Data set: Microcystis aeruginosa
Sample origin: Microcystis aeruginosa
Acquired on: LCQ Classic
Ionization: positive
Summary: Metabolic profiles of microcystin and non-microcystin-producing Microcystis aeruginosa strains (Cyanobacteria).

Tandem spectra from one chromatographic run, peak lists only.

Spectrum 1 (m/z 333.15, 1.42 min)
| m/z | rel. int. |
|---|---|
| 186.0547 | 17 |
| 211.9689 | 12 |
| 230.0079 | 100 |
| 255.9095 | 9 |
| 264.9509 | 21 |
| 273.9630 | 56 |
| 299.8506 | 56 |
| 303.0161 | 52 |
| 304.1048 | 10 |
| 317.7485 | 23 |

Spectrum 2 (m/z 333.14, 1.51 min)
| m/z | rel. int. |
|---|---|
| 186.0667 | 15 |
| 226.9402 | 19 |
| 229.9365 | 100 |
| 256.0072 | 11 |
| 265.0132 | 39 |
| 266.0443 | 10 |
| 273.9205 | 82 |
| 299.8841 | 77 |
| 303.0526 | 59 |
| 317.8160 | 30 |

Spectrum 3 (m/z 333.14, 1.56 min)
| m/z | rel. int. |
|---|---|
| 185.9349 | 17 |
| 229.9816 | 93 |
| 254.9201 | 15 |
| 265.0930 | 22 |
| 274.0178 | 96 |
| 299.8771 | 100 |
| 300.9122 | 13 |
| 302.9817 | 33 |
| 314.6840 | 9 |
| 317.8118 | 29 |

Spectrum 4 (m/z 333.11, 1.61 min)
| m/z | rel. int. |
|---|---|
| 227.9529 | 15 |
| 229.9310 | 64 |
| 255.9634 | 24 |
| 264.9229 | 23 |
| 266.1829 | 24 |
| 273.9463 | 100 |
| 299.7968 | 47 |
| 303.0919 | 69 |
| 315.1038 | 13 |
| 317.8055 | 41 |

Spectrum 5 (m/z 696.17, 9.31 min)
| m/z | rel. int. |
|---|---|
| 308.2394 | 5 |
| 311.1038 | 4 |
| 352.9455 | 13 |
| 396.9466 | 5 |
| 440.8375 | 16 |
| 474.8144 | 5 |
| 616.7373 | 12 |
| 661.0476 | 5 |
| 679.0319 | 100 |

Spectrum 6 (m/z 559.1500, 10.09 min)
| m/z | rel. int. |
|---|---|
| 476.0686 | 16 |
| 477.1215 | 6 |
| 488.0823 | 100 |
| 489.0265 | 23 |

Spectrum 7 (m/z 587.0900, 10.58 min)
| m/z | rel. int. |
|---|---|
| 375.9078 | 5 |
| 419.8144 | 16 |
| 476.0433 | 27 |
| 502.0643 | 7 |
| 516.2200 | 6 |
| 521.0756 | 13 |
| 539.0176 | 100 |
| 541.8345 | 15 |
| 558.7190 | 6 |
| 569.0728 | 61 |

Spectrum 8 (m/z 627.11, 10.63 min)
| m/z | rel. int. |
|---|---|
| 435.9187 | 36 |
| 479.8736 | 100 |
| 544.0251 | 54 |
| 563.1050 | 27 |

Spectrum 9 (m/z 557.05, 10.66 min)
| m/z | rel. int. |
|---|---|
| 474.0735 | 33 |
| 475.0776 | 7 |
| 486.0468 | 100 |
| 487.0762 | 21 |

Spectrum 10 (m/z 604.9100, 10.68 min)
| m/z | rel. int. |
|---|---|
| 512.0227 | 6 |
| 522.0452 | 4 |
| 538.1354 | 8 |
| 539.0991 | 22 |
| 540.0852 | 100 |
| 541.0457 | 39 |
| 586.0100 | 6 |

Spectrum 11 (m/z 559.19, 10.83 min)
| m/z | rel. int. |
|---|---|
| 405.0248 | 4 |
| 444.0851 | 42 |
| 445.0801 | 8 |
| 476.1112 | 62 |
| 477.0771 | 13 |
| 488.0190 | 100 |
| 489.0209 | 27 |

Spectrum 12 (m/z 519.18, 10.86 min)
| m/z | rel. int. |
|---|---|
| 364.9177 | 16 |
| 390.7474 | 12 |
| 407.9365 | 100 |
| 415.9887 | 8 |
| 474.0591 | 12 |
| 474.9125 | 9 |
| 475.9717 | 81 |
| 477.0797 | 11 |
| 501.0880 | 83 |
| 502.2201 | 20 |

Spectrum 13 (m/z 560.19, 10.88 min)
| m/z | rel. int. |
|---|---|
| 444.0179 | 50 |
| 445.0878 | 9 |
| 446.1596 | 6 |
| 476.0957 | 46 |
| 477.0344 | 16 |
| 487.9949 | 100 |
| 488.9400 | 20 |
| 490.1175 | 9 |

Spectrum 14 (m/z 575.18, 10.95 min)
| m/z | rel. int. |
|---|---|
| 418.0321 | 51 |
| 419.0398 | 9 |
| 461.9658 | 100 |
| 462.9557 | 25 |
| 491.9910 | 29 |
| 493.0157 | 6 |

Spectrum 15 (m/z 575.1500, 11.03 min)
| m/z | rel. int. |
|---|---|
| 378.9958 | 4 |
| 417.9512 | 50 |
| 418.9592 | 7 |
| 461.1756 | 9 |
| 461.9284 | 100 |
| 462.9520 | 22 |
| 492.0696 | 28 |

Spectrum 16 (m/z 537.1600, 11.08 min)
| m/z | rel. int. |
|---|---|
| 448.0566 | 9 |
| 465.0435 | 12 |
| 466.0144 | 8 |
| 475.1754 | 10 |
| 491.0847 | 11 |
| 501.0170 | 10 |
| 501.8747 | 5 |
| 509.0338 | 12 |
| 519.0669 | 100 |
| 520.0016 | 9 |

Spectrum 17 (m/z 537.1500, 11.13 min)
| m/z | rel. int. |
|---|---|
| 447.9373 | 10 |
| 465.0263 | 8 |
| 466.1480 | 6 |
| 475.0422 | 9 |
| 491.0070 | 4 |
| 501.0107 | 5 |
| 508.9708 | 13 |
| 519.0789 | 100 |
| 520.0588 | 5 |

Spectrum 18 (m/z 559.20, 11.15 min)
| m/z | rel. int. |
|---|---|
| 380.9940 | 9 |
| 476.1441 | 7 |
| 487.0911 | 12 |
| 488.0944 | 23 |
| 515.2023 | 77 |
| 516.1533 | 18 |
| 531.1470 | 100 |
| 532.2070 | 29 |
| 541.0199 | 21 |
| 542.1764 | 19 |

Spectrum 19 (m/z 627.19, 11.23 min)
| m/z | rel. int. |
|---|---|
| 524.2668 | 4 |
| 537.0887 | 4 |
| 555.0385 | 5 |
| 568.1030 | 34 |
| 581.1443 | 22 |
| 583.0789 | 100 |
| 584.0884 | 11 |
| 599.0227 | 30 |
| 609.0936 | 65 |
| 610.0649 | 5 |

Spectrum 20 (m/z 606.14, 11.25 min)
| m/z | rel. int. |
|---|---|
| 476.8974 | 7 |
| 559.8420 | 14 |
| 578.0055 | 17 |
| 587.9758 | 100 |

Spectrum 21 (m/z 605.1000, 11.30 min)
| m/z | rel. int. |
|---|---|
| 476.0576 | 14 |
| 515.8000 | 10 |
| 533.1184 | 7 |
| 540.8926 | 7 |
| 558.9314 | 7 |
| 561.0029 | 17 |
| 577.1077 | 24 |
| 587.0796 | 100 |

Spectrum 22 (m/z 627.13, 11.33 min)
| m/z | rel. int. |
|---|---|
| 434.9896 | 12 |
| 472.5130 | 8 |
| 479.9611 | 42 |
| 544.1177 | 30 |
| 568.1266 | 19 |
| 582.9950 | 100 |
| 584.3689 | 9 |
| 599.0339 | 41 |
| 608.9843 | 25 |
| 610.0425 | 8 |

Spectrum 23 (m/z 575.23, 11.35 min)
| m/z | rel. int. |
|---|---|
| 418.0593 | 9 |
| 461.9541 | 30 |
| 492.0300 | 12 |
| 516.1426 | 40 |
| 517.1541 | 9 |
| 531.1328 | 100 |
| 532.1301 | 30 |
| 547.0901 | 23 |
| 557.0886 | 77 |
| 558.0482 | 18 |

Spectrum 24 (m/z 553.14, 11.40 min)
| m/z | rel. int. |
|---|---|
| 423.9429 | 36 |
| 451.9310 | 7 |
| 480.0093 | 4 |
| 481.0194 | 17 |
| 507.0480 | 36 |
| 525.0537 | 100 |
| 535.0657 | 92 |

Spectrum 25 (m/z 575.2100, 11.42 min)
| m/z | rel. int. |
|---|---|
| 417.8928 | 26 |
| 461.9786 | 49 |
| 502.9451 | 6 |
| 516.2188 | 43 |
| 531.1104 | 100 |
| 532.1755 | 28 |
| 547.0415 | 19 |
| 556.5131 | 8 |
| 557.1970 | 72 |
| 558.0898 | 36 |

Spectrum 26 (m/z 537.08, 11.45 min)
| m/z | rel. int. |
|---|---|
| 336.8133 | 23 |
| 436.1066 | 18 |
| 465.0027 | 20 |
| 465.9996 | 13 |
| 474.9218 | 26 |
| 479.0396 | 9 |
| 480.5721 | 9 |
| 508.3005 | 9 |
| 518.2643 | 31 |
| 519.1174 | 100 |

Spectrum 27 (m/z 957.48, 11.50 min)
| m/z | rel. int. |
|---|---|
| 708.4517 | 7 |
| 726.3826 | 52 |
| 727.3401 | 8 |
| 744.3235 | 54 |
| 745.3378 | 12 |
| 939.3059 | 100 |
| 940.3273 | 15 |

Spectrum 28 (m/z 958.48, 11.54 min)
| m/z | rel. int. |
|---|---|
| 726.4017 | 40 |
| 727.4146 | 10 |
| 744.3754 | 59 |
| 745.3959 | 21 |
| 939.3673 | 100 |
| 940.2966 | 45 |

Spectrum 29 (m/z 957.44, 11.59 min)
| m/z | rel. int. |
|---|---|
| 708.3539 | 7 |
| 726.3586 | 43 |
| 727.3333 | 5 |
| 744.3257 | 50 |
| 745.3137 | 11 |
| 939.3289 | 100 |
| 940.3466 | 12 |

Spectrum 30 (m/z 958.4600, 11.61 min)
| m/z | rel. int. |
|---|---|
| 708.4043 | 5 |
| 726.3569 | 43 |
| 727.3320 | 15 |
| 744.3223 | 60 |
| 745.3301 | 19 |
| 939.3505 | 100 |
| 940.3524 | 39 |

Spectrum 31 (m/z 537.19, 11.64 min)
| m/z | rel. int. |
|---|---|
| 407.8856 | 12 |
| 490.9618 | 14 |
| 509.0600 | 11 |
| 518.0977 | 6 |
| 519.0369 | 100 |

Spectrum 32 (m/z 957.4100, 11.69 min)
| m/z | rel. int. |
|---|---|
| 726.3695 | 39 |
| 744.2699 | 44 |
| 745.2943 | 9 |
| 939.3234 | 100 |
| 940.2584 | 10 |

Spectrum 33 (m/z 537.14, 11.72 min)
| m/z | rel. int. |
|---|---|
| 201.2197 | 4 |
| 381.9624 | 7 |
| 408.0580 | 8 |
| 436.0840 | 9 |
| 448.1190 | 7 |
| 465.0175 | 14 |
| 473.8061 | 6 |
| 491.1662 | 7 |
| 518.2694 | 29 |
| 519.1431 | 100 |

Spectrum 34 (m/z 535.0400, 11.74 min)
| m/z | rel. int. |
|---|---|
| 265.8522 | 9 |
| 269.0857 | 5 |
| 449.9515 | 5 |
| 490.0655 | 9 |
| 506.9897 | 12 |
| 516.3064 | 10 |
| 517.0347 | 100 |

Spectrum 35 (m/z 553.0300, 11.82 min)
| m/z | rel. int. |
|---|---|
| 416.4561 | 6 |
| 422.8967 | 11 |
| 436.7087 | 10 |
| 439.9303 | 12 |
| 461.0278 | 7 |
| 511.5533 | 8 |
| 524.3329 | 34 |
| 525.1340 | 55 |
| 533.9556 | 40 |
| 535.0771 | 100 |

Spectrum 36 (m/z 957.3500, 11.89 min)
| m/z | rel. int. |
|---|---|
| 569.9441 | 5 |
| 708.4839 | 4 |
| 726.2114 | 28 |
| 727.0601 | 15 |
| 744.2899 | 35 |
| 745.4541 | 8 |
| 806.4237 | 4 |
| 938.7118 | 5 |
| 939.3118 | 100 |
| 940.1440 | 18 |

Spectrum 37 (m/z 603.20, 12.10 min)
| m/z | rel. int. |
|---|---|
| 401.9989 | 8 |
| 446.0004 | 52 |
| 489.9089 | 100 |
| 492.0444 | 19 |
| 559.0673 | 69 |

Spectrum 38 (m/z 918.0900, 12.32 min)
| m/z | rel. int. |
|---|---|
| 369.9904 | 72 |
| 486.9707 | 64 |
| 501.0386 | 18 |
| 528.8315 | 23 |
| 650.0308 | 16 |
| 691.9583 | 39 |
| 715.1356 | 97 |
| 733.1096 | 100 |
| 801.0616 | 51 |
| 818.8510 | 34 |

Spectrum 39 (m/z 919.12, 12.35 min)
| m/z | rel. int. |
|---|---|
| 369.9113 | 61 |
| 486.8448 | 18 |
| 528.8789 | 18 |
| 650.1000 | 15 |
| 691.9814 | 31 |
| 692.9841 | 16 |
| 715.2526 | 51 |
| 733.0574 | 100 |
| 801.1392 | 36 |
| 818.8882 | 19 |

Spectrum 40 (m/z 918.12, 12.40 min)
| m/z | rel. int. |
|---|---|
| 369.8654 | 68 |
| 486.7688 | 36 |
| 500.7752 | 56 |
| 528.9105 | 20 |
| 663.8225 | 33 |
| 692.1199 | 21 |
| 715.1560 | 40 |
| 733.0043 | 100 |
| 801.0372 | 15 |
| 818.8784 | 24 |

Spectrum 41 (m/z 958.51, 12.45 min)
| m/z | rel. int. |
|---|---|
| 501.8779 | 11 |
| 667.6626 | 12 |
| 680.0033 | 11 |
| 726.4834 | 36 |
| 743.1025 | 8 |
| 744.2463 | 100 |
| 746.4810 | 9 |
| 773.4497 | 26 |
| 939.1888 | 89 |
| 940.2825 | 65 |

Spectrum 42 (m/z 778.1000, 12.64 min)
| m/z | rel. int. |
|---|---|
| 310.9573 | 11 |
| 410.9294 | 100 |
| 412.0010 | 16 |
| 677.0199 | 7 |

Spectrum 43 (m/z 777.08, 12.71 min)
| m/z | rel. int. |
|---|---|
| 410.9329 | 100 |
| 429.7972 | 5 |
| 586.3308 | 5 |
| 640.8030 | 11 |
| 677.1289 | 10 |

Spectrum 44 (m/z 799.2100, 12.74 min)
| m/z | rel. int. |
|---|---|
| 598.9486 | 6 |
| 604.0203 | 14 |
| 614.5535 | 5 |
| 629.0032 | 5 |
| 662.7808 | 5 |
| 691.1449 | 6 |
| 698.8801 | 100 |
| 700.0527 | 19 |

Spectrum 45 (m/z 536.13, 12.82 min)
| m/z | rel. int. |
|---|---|
| 222.8749 | 23 |
| 268.9685 | 22 |
| 339.1179 | 5 |
| 411.0051 | 5 |
| 464.6738 | 8 |
| 489.9565 | 100 |
| 517.3427 | 9 |

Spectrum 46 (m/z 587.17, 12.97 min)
| m/z | rel. int. |
|---|---|
| 375.9136 | 8 |
| 419.9717 | 16 |
| 476.0026 | 24 |
| 501.9474 | 8 |
| 521.1212 | 8 |
| 539.0535 | 100 |
| 541.9606 | 8 |
| 543.0354 | 7 |
| 559.0010 | 11 |
| 569.0061 | 71 |

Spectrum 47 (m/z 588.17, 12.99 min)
| m/z | rel. int. |
|---|---|
| 420.0327 | 20 |
| 476.0062 | 33 |
| 477.0419 | 29 |
| 522.0415 | 13 |
| 539.1509 | 83 |
| 540.1050 | 100 |
| 543.0120 | 17 |
| 560.0002 | 16 |
| 569.0757 | 54 |
| 570.0295 | 88 |

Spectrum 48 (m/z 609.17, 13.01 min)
| m/z | rel. int. |
|---|---|
| 524.0190 | 11 |
| 549.9717 | 20 |
| 551.0485 | 5 |
| 551.8967 | 22 |
| 560.9303 | 6 |
| 563.0544 | 6 |
| 565.0823 | 9 |
| 581.0027 | 100 |

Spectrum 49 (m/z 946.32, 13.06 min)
| m/z | rel. int. |
|---|---|
| 369.9618 | 47 |
| 486.8634 | 35 |
| 528.9991 | 34 |
| 556.8801 | 34 |
| 715.1553 | 74 |
| 719.9628 | 69 |
| 733.0524 | 100 |
| 829.0951 | 28 |
| 847.0435 | 41 |
| 928.0856 | 28 |

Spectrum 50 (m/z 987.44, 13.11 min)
| m/z | rel. int. |
|---|---|
| 690.8551 | 5 |
| 709.2112 | 12 |
| 727.3296 | 5 |
| 755.2437 | 6 |
| 756.2140 | 5 |
| 773.3077 | 12 |
| 774.2869 | 100 |
| 870.2161 | 35 |
| 888.1891 | 7 |
| 969.2896 | 30 |

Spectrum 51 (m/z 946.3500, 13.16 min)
| m/z | rel. int. |
|---|---|
| 369.9730 | 36 |
| 486.9233 | 39 |
| 529.0820 | 37 |
| 556.9690 | 23 |
| 715.1248 | 51 |
| 719.8933 | 34 |
| 733.1014 | 100 |
| 829.0511 | 32 |
| 847.0729 | 31 |
| 927.9457 | 20 |

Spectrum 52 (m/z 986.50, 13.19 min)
| m/z | rel. int. |
|---|---|
| 655.9043 | 14 |
| 680.1340 | 5 |
| 708.2493 | 23 |
| 755.3325 | 5 |
| 773.2388 | 100 |
| 825.0298 | 10 |
| 851.2644 | 4 |
| 869.1296 | 19 |
| 968.2318 | 30 |

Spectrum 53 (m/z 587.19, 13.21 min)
| m/z | rel. int. |
|---|---|
| 238.9556 | 5 |
| 419.9974 | 10 |
| 468.9481 | 5 |
| 475.9289 | 28 |
| 501.7027 | 10 |
| 538.9861 | 100 |
| 541.8977 | 5 |
| 558.7024 | 8 |
| 568.3340 | 9 |
| 568.9967 | 70 |

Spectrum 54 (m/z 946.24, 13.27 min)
| m/z | rel. int. |
|---|---|
| 369.8317 | 45 |
| 486.7711 | 15 |
| 533.1111 | 17 |
| 556.7336 | 15 |
| 649.8743 | 14 |
| 714.6307 | 18 |
| 715.2837 | 38 |
| 733.0579 | 100 |
| 738.2244 | 19 |
| 829.0612 | 57 |

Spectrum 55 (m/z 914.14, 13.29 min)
| m/z | rel. int. |
|---|---|
| 369.7938 | 56 |
| 428.0707 | 38 |
| 486.8613 | 51 |
| 528.9573 | 25 |
| 557.0964 | 41 |
| 584.0886 | 24 |
| 683.1556 | 66 |
| 687.9438 | 16 |
| 701.1294 | 100 |
| 797.2637 | 23 |

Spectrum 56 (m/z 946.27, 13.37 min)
| m/z | rel. int. |
|---|---|
| 369.9260 | 38 |
| 459.7347 | 17 |
| 556.7642 | 21 |
| 650.0518 | 14 |
| 668.1313 | 23 |
| 715.1382 | 100 |
| 719.9390 | 44 |
| 732.8904 | 54 |
| 829.0461 | 34 |
| 847.2113 | 22 |

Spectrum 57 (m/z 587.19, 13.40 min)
| m/z | rel. int. |
|---|---|
| 419.9341 | 11 |
| 468.1312 | 6 |
| 475.9582 | 28 |
| 501.8531 | 4 |
| 520.9871 | 5 |
| 528.9733 | 5 |
| 539.0117 | 100 |
| 559.0256 | 5 |
| 569.0632 | 78 |

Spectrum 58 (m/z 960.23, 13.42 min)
| m/z | rel. int. |
|---|---|
| 369.9181 | 52 |
| 427.6624 | 24 |
| 486.7101 | 26 |
| 542.4645 | 38 |
| 682.2234 | 23 |
| 715.1411 | 100 |
| 733.0444 | 57 |
| 861.0717 | 50 |
| 941.5774 | 51 |
| 942.3491 | 24 |

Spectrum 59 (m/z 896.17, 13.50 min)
| m/z | rel. int. |
|---|---|
| 369.9197 | 47 |
| 486.9240 | 31 |
| 528.9553 | 23 |
| 556.9126 | 31 |
| 665.1460 | 58 |
| 669.9749 | 48 |
| 683.0551 | 100 |
| 779.1128 | 30 |
| 797.0065 | 29 |
| 878.0319 | 15 |

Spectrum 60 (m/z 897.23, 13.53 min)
| m/z | rel. int. |
|---|---|
| 369.9171 | 69 |
| 409.8149 | 12 |
| 486.8021 | 49 |
| 528.9626 | 51 |
| 556.9451 | 47 |
| 665.2009 | 59 |
| 669.9763 | 41 |
| 683.1338 | 100 |
| 779.1099 | 36 |
| 797.0448 | 24 |

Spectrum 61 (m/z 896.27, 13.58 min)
| m/z | rel. int. |
|---|---|
| 370.0258 | 42 |
| 486.8198 | 29 |
| 528.9634 | 25 |
| 556.8064 | 26 |
| 665.1528 | 100 |
| 669.9559 | 40 |
| 683.0979 | 90 |
| 778.9622 | 18 |
| 797.1490 | 21 |
| 878.1228 | 26 |

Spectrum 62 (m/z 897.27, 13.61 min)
| m/z | rel. int. |
|---|---|
| 369.9019 | 97 |
| 486.7111 | 34 |
| 528.4050 | 19 |
| 556.9067 | 30 |
| 665.2581 | 85 |
| 669.9399 | 71 |
| 683.1627 | 100 |
| 684.1172 | 18 |
| 779.0753 | 23 |
| 796.9030 | 27 |

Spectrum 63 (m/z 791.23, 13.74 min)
| m/z | rel. int. |
|---|---|
| 404.7440 | 8 |
| 520.0396 | 8 |
| 601.0610 | 15 |
| 634.0151 | 100 |
| 661.4143 | 13 |
| 677.3708 | 7 |
| 678.0522 | 81 |
| 679.0872 | 42 |
| 754.5906 | 6 |
| 773.3302 | 14 |

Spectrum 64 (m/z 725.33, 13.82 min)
| m/z | rel. int. |
|---|---|
| 492.0880 | 8 |
| 518.0388 | 4 |
| 525.1547 | 4 |
| 550.1246 | 20 |
| 568.1243 | 86 |
| 569.1499 | 4 |
| 594.0198 | 26 |
| 612.0623 | 100 |
| 613.0847 | 14 |
| 707.1202 | 45 |

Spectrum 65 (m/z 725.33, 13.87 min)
| m/z | rel. int. |
|---|---|
| 517.9692 | 6 |
| 550.1470 | 19 |
| 568.0898 | 93 |
| 569.2418 | 8 |
| 593.9858 | 29 |
| 612.0564 | 100 |
| 613.0952 | 21 |
| 707.1184 | 41 |

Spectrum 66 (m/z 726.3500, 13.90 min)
| m/z | rel. int. |
|---|---|
| 550.0763 | 10 |
| 568.0818 | 58 |
| 569.1494 | 39 |
| 594.0823 | 15 |
| 594.9766 | 7 |
| 612.0649 | 100 |
| 613.0718 | 57 |
| 614.0671 | 17 |
| 707.1660 | 77 |
| 708.1938 | 23 |

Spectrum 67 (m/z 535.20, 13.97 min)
| m/z | rel. int. |
|---|---|
| 268.9596 | 7 |
| 424.0440 | 17 |
| 449.9702 | 30 |
| 461.1245 | 6 |
| 490.1412 | 7 |
| 491.1197 | 7 |
| 501.0772 | 4 |
| 507.0820 | 9 |
| 517.1162 | 100 |
| 518.1241 | 7 |

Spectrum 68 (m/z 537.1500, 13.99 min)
| m/z | rel. int. |
|---|---|
| 425.0500 | 12 |
| 426.0405 | 5 |
| 449.9886 | 7 |
| 450.9709 | 27 |
| 451.9927 | 11 |
| 491.0848 | 6 |
| 491.9797 | 6 |
| 508.0812 | 8 |
| 518.1492 | 100 |
| 519.1309 | 44 |

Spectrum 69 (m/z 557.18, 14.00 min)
| m/z | rel. int. |
|---|---|
| 472.1249 | 36 |
| 486.1277 | 10 |
| 498.2075 | 19 |
| 499.1140 | 9 |
| 499.9055 | 25 |
| 512.0894 | 9 |
| 513.0881 | 32 |
| 514.1157 | 8 |
| 529.1033 | 100 |
| 530.0000 | 34 |

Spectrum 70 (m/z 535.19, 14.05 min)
| m/z | rel. int. |
|---|---|
| 268.9506 | 9 |
| 406.0673 | 4 |
| 424.0613 | 17 |
| 449.9901 | 30 |
| 461.0778 | 6 |
| 490.0455 | 6 |
| 491.0759 | 9 |
| 507.0626 | 8 |
| 517.1313 | 100 |
| 518.1337 | 8 |

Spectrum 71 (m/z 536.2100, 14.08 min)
| m/z | rel. int. |
|---|---|
| 224.9347 | 5 |
| 268.9754 | 9 |
| 424.0228 | 17 |
| 449.9443 | 31 |
| 450.9697 | 8 |
| 461.0905 | 5 |
| 491.0629 | 6 |
| 507.0378 | 10 |
| 517.1329 | 100 |
| 518.1445 | 30 |

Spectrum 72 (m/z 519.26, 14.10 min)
| m/z | rel. int. |
|---|---|
| 224.2130 | 41 |
| 407.0326 | 67 |
| 432.2263 | 56 |
| 434.0770 | 68 |
| 435.8131 | 78 |
| 461.8861 | 72 |
| 473.0931 | 42 |
| 491.2135 | 100 |
| 500.7377 | 53 |
| 501.8046 | 55 |

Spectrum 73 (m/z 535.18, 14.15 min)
| m/z | rel. int. |
|---|---|
| 268.7891 | 9 |
| 424.0461 | 19 |
| 432.1467 | 5 |
| 449.9519 | 36 |
| 460.9847 | 6 |
| 491.0507 | 8 |
| 500.9645 | 8 |
| 507.0261 | 19 |
| 517.1178 | 100 |
| 518.1195 | 28 |

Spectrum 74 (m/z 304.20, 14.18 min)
| m/z | rel. int. |
|---|---|
| 91.0461 | 25 |
| 212.1017 | 100 |

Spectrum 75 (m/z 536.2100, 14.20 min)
| m/z | rel. int. |
|---|---|
| 268.9266 | 7 |
| 423.9841 | 11 |
| 449.9733 | 35 |
| 450.9080 | 10 |
| 489.9107 | 6 |
| 491.0701 | 12 |
| 507.0490 | 22 |
| 517.1328 | 100 |
| 518.1389 | 28 |
| 519.1023 | 13 |

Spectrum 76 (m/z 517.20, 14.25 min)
| m/z | rel. int. |
|---|---|
| 196.9982 | 12 |
| 197.9348 | 39 |
| 222.9311 | 100 |
| 250.7968 | 52 |
| 405.9849 | 38 |
| 432.0089 | 19 |
| 433.8862 | 30 |
| 472.9546 | 15 |
| 488.9432 | 26 |
| 499.0337 | 39 |

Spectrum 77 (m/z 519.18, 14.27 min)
| m/z | rel. int. |
|---|---|
| 197.8938 | 49 |
| 222.9533 | 100 |
| 223.9649 | 94 |
| 250.8112 | 45 |
| 251.8394 | 43 |
| 407.0135 | 51 |
| 434.9066 | 47 |
| 490.0645 | 47 |
| 500.0550 | 81 |
| 501.0985 | 47 |

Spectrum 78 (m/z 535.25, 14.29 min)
| m/z | rel. int. |
|---|---|
| 390.1875 | 6 |
| 423.9326 | 22 |
| 449.8558 | 39 |
| 461.0156 | 7 |
| 489.9977 | 8 |
| 491.0776 | 11 |
| 493.4449 | 5 |
| 508.1373 | 9 |
| 517.1355 | 100 |
| 518.1406 | 49 |

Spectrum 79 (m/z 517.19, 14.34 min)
| m/z | rel. int. |
|---|---|
| 197.8800 | 49 |
| 222.8778 | 100 |
| 250.7390 | 54 |
| 405.9511 | 41 |
| 432.0273 | 22 |
| 433.9158 | 32 |
| 446.0287 | 15 |
| 473.0057 | 20 |
| 488.9435 | 37 |
| 499.0407 | 42 |

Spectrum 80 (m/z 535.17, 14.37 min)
| m/z | rel. int. |
|---|---|
| 268.9037 | 9 |
| 390.0884 | 7 |
| 423.9249 | 14 |
| 449.9139 | 37 |
| 450.9265 | 5 |
| 461.8955 | 5 |
| 490.9426 | 12 |
| 507.0135 | 8 |
| 517.1273 | 100 |
| 518.0833 | 24 |

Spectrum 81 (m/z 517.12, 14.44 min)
| m/z | rel. int. |
|---|---|
| 197.9060 | 31 |
| 222.9323 | 100 |
| 250.7948 | 87 |
| 350.7911 | 24 |
| 405.9304 | 49 |
| 431.8779 | 23 |
| 433.8704 | 34 |
| 472.8732 | 31 |
| 489.0992 | 38 |
| 499.1232 | 42 |

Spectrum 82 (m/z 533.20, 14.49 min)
| m/z | rel. int. |
|---|---|
| 196.9562 | 47 |
| 197.9490 | 38 |
| 264.9219 | 100 |
| 292.9005 | 16 |
| 421.9896 | 16 |
| 447.9636 | 15 |
| 488.0571 | 10 |
| 488.9503 | 34 |
| 504.9959 | 13 |
| 515.0944 | 56 |

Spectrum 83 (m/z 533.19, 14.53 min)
| m/z | rel. int. |
|---|---|
| 196.9667 | 54 |
| 197.9232 | 34 |
| 264.9297 | 100 |
| 292.8185 | 22 |
| 336.9869 | 14 |
| 421.9589 | 19 |
| 447.9127 | 15 |
| 488.9524 | 33 |
| 505.0013 | 14 |
| 515.0681 | 63 |

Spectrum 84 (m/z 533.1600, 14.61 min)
| m/z | rel. int. |
|---|---|
| 196.8589 | 28 |
| 197.8725 | 33 |
| 264.9805 | 100 |
| 292.7974 | 19 |
| 422.0124 | 16 |
| 422.9606 | 14 |
| 447.9342 | 19 |
| 488.9456 | 16 |
| 504.6955 | 13 |
| 514.9507 | 56 |

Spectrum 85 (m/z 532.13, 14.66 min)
| m/z | rel. int. |
|---|---|
| 196.8146 | 33 |
| 197.8079 | 52 |
| 264.8626 | 100 |
| 351.1599 | 20 |
| 387.0601 | 23 |
| 422.0721 | 27 |
| 422.9630 | 19 |
| 448.0746 | 14 |
| 488.9462 | 35 |
| 515.2163 | 28 |

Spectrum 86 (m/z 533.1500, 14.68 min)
| m/z | rel. int. |
|---|---|
| 197.1031 | 78 |
| 197.9557 | 19 |
| 264.9344 | 100 |
| 422.7784 | 31 |
| 489.0028 | 32 |
| 490.1180 | 25 |
| 497.0903 | 19 |
| 504.8571 | 24 |
| 515.1117 | 21 |
| 515.9058 | 25 |

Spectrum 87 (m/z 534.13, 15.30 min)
| m/z | rel. int. |
|---|---|
| 197.1378 | 8 |
| 423.9507 | 9 |
| 447.6843 | 8 |
| 449.8779 | 26 |
| 458.1638 | 8 |
| 461.0437 | 6 |
| 497.9579 | 7 |
| 514.9536 | 10 |
| 516.1458 | 6 |
| 517.1609 | 100 |

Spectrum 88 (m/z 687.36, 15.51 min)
| m/z | rel. int. |
|---|---|
| 511.9686 | 22 |
| 530.0779 | 59 |
| 555.9697 | 34 |
| 559.5293 | 16 |
| 560.2905 | 23 |
| 573.3330 | 8 |
| 574.3730 | 91 |
| 575.1104 | 16 |
| 669.1462 | 100 |
| 670.4158 | 15 |

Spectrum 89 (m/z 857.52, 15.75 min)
| m/z | rel. int. |
|---|---|
| 481.1197 | 15 |
| 517.7625 | 16 |
| 586.1067 | 19 |
| 642.6855 | 15 |
| 666.0950 | 14 |
| 667.2499 | 16 |
| 700.0576 | 95 |
| 701.2024 | 29 |
| 744.0095 | 100 |
| 744.9652 | 36 |

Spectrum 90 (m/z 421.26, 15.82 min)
| m/z | rel. int. |
|---|---|
| 321.0091 | 100 |
| 358.9751 | 11 |
| 360.1076 | 13 |

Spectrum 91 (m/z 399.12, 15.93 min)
| m/z | rel. int. |
|---|---|
| 237.9872 | 6 |
| 239.2789 | 12 |
| 298.8832 | 100 |

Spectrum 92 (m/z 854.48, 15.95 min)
| m/z | rel. int. |
|---|---|
| 346.8920 | 29 |
| 360.9498 | 21 |
| 386.4147 | 23 |
| 575.3120 | 34 |
| 594.9290 | 18 |
| 659.0232 | 22 |
| 660.8479 | 17 |
| 717.6372 | 32 |
| 762.8120 | 14 |
| 837.1709 | 100 |

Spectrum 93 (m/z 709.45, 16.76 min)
| m/z | rel. int. |
|---|---|
| 417.9508 | 17 |
| 461.8222 | 11 |
| 465.2681 | 5 |
| 517.9883 | 16 |
| 551.3826 | 7 |
| 552.1396 | 85 |
| 553.0079 | 35 |
| 596.0627 | 100 |
| 597.1304 | 27 |
| 651.1372 | 6 |

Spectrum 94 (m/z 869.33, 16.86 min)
| m/z | rel. int. |
|---|---|
| 560.1511 | 19 |
| 585.8088 | 15 |
| 610.9895 | 15 |
| 664.2056 | 12 |
| 712.2000 | 87 |
| 713.1913 | 34 |
| 733.0024 | 24 |
| 756.1356 | 93 |
| 757.0734 | 26 |
| 777.0034 | 100 |

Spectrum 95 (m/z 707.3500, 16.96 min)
| m/z | rel. int. |
|---|---|
| 472.9813 | 5 |
| 492.0533 | 10 |
| 550.0780 | 48 |
| 551.0155 | 4 |
| 586.0310 | 8 |
| 593.3608 | 7 |
| 594.0884 | 100 |
| 595.0696 | 23 |

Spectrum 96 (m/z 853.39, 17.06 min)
| m/z | rel. int. |
|---|---|
| 518.0510 | 13 |
| 560.2163 | 15 |
| 696.1768 | 61 |
| 697.1345 | 37 |
| 740.1510 | 46 |
| 741.0669 | 24 |
| 759.4097 | 17 |
| 761.2148 | 100 |
| 762.2194 | 30 |
| 825.2220 | 15 |

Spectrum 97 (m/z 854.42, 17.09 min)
| m/z | rel. int. |
|---|---|
| 678.2612 | 7 |
| 696.2745 | 17 |
| 697.2799 | 27 |
| 698.1696 | 13 |
| 740.1066 | 17 |
| 741.1089 | 20 |
| 742.1301 | 19 |
| 748.1932 | 6 |
| 761.2207 | 100 |
| 762.2672 | 33 |

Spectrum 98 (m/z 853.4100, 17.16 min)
| m/z | rel. int. |
|---|---|
| 518.1187 | 11 |
| 560.1582 | 12 |
| 695.2540 | 7 |
| 696.2078 | 71 |
| 697.2238 | 27 |
| 740.1852 | 45 |
| 741.1779 | 22 |
| 761.2319 | 100 |
| 762.2412 | 23 |
| 825.2318 | 10 |

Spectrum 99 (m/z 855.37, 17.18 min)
| m/z | rel. int. |
|---|---|
| 561.1438 | 9 |
| 696.2314 | 10 |
| 697.2769 | 29 |
| 698.2875 | 16 |
| 741.1912 | 38 |
| 742.2412 | 19 |
| 761.2614 | 18 |
| 762.2607 | 100 |
| 763.2528 | 64 |
| 836.1283 | 11 |

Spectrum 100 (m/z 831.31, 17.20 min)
| m/z | rel. int. |
|---|---|
| 510.0402 | 39 |
| 535.1309 | 57 |
| 562.9648 | 49 |
| 589.1331 | 29 |
| 653.0276 | 65 |
| 681.0959 | 30 |
| 724.9954 | 35 |
| 785.2289 | 30 |
| 803.0906 | 100 |
| 813.1968 | 74 |
